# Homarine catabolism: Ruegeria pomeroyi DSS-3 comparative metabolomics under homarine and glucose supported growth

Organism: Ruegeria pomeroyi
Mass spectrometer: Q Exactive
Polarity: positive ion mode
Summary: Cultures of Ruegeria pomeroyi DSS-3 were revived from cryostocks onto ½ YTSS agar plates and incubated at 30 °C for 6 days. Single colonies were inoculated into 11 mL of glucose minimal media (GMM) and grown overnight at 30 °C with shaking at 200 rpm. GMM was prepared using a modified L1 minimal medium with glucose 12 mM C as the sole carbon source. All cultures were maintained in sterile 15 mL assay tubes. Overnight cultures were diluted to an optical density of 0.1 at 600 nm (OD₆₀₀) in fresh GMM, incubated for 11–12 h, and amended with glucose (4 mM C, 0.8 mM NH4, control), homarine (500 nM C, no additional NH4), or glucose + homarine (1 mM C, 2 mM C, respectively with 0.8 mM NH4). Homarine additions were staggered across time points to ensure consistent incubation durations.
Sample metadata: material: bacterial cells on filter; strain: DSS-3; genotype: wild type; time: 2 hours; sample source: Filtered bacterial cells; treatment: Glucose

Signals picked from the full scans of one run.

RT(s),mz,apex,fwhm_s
419,69.0455,1.3e5,4
419,129.1024,1.2e5,5
419,176.0927,1.2e5,4
419,109.0764,1.1e5,4
419,88.0511,1.1e5,4
419,84.0450,1.0e5,19
419,130.0613,9.9e4,5
419,156.1132,9.7e4,5
419,129.0660,9.3e4,4
419,157.0972,8.4e4,4
419,195.0878,8.3e4,4
419,232.1193,8.2e4,4
419,233.1140,8.0e4,4
419,204.1240,7.6e4,6
419,200.1335,7.1e4,6
419,100.0398,6.5e4,4
419,127.0616,6.4e4,4
419,117.1025,6.0e4,7
419,96.0561,5.8e4,4
419,105.0671,5.1e4,4
419,169.0972,4.8e4,8
419,115.0505,4.7e4,8
419,159.0765,4.1e4,4
419,127.0503,4.0e4,7
419,171.0765,4.0e4,10
419,262.1422,3.6e4,5
419,72.0451,3.5e4,3
419,170.1287,3.4e4,4
419,121.0762,3.3e4,5
419,172.0968,2.7e4,59
419,153.0658,2.5e4,5
419,270.1478,2.4e4,16
419,167.0816,2.2e4,7
419,196.0811,2.2e4,10
419,245.1498,2.1e4,18
419,242.1583,1.9e4,36
419,120.0559,1.8e4,15
419,82.0487,1.7e4,4
420,72.0815,1.6e5,18
421,184.0581,2.6e4,14
422,130.0500,1.4e5,21
422,250.1780,2.7e4,59
422,252.0477,1.8e4,16
422,401.8868,1.8e4,19
423,116.0709,9.8e4,26
423,316.1883,8.4e4,135
423,145.0495,5.2e4,18
423,62.9825,3.8e4,51
423,206.0401,2.3e4,14
423,142.1169,2.0e4,56
423,65.0268,1.7e4,57
423,148.0605,1.6e4,54
424,478.8651,2.4e4,18
424,164.1364,2.1e4,67
424,144.0656,1.9e4,33
424,266.1000,1.9e4,13
425,144.1020,6.4e4,17
425,147.0805,3.1e4,77
425,144.9275,2.3e4,51
425,147.9837,1.9e4,10
425,120.0657,1.8e4,54
426,225.2074,1.3e5,110
426,176.0658,2.4e4,14
427,162.1277,1.8e4,58
428,133.1053,7.3e4,9
428,66.0346,3.5e4,87
428,154.0444,2.0e4,21
428,60.0674,2.0e4,13
428,174.1124,1.9e4,6
428,119.0716,4.3e4,23
428,222.1124,2.4e4,40
428,148.0394,2.1e4,21
428,95.0190,1.7e4,61
430,210.0794,3.0e4,11
430,173.1285,2.8e4,17
430,330.2638,1.9e4,59
430,237.1961,1.8e4,41
430,222.1487,1.6e4,11
431,107.9672,2.5e4,35
431,170.1004,2.0e4,10
431,292.0356,2.0e4,21
431,154.1227,1.9e4,25
431,107.0719,1.8e4,6
432,196.1160,1.6e5,25
432,157.1700,5.6e4,61
432,179.1260,2.1e4,13
432,493.3271,2.1e4,14
433,279.1589,3.1e4,67
433,120.0778,3.1e4,17
433,180.0956,1.8e4,4
433,275.1036,1.6e4,14
434,152.1008,9.0e4,21
434,126.1589,7.2e4,8
434,356.1022,5.6e4,10
434,166.0831,2.7e4,23
434,149.0598,1.9e4,6
435,138.0883,2.0e5,28
435,155.1178,2.3e4,6
435,109.1016,2.1e4,12
435,154.0443,1.8e4,6
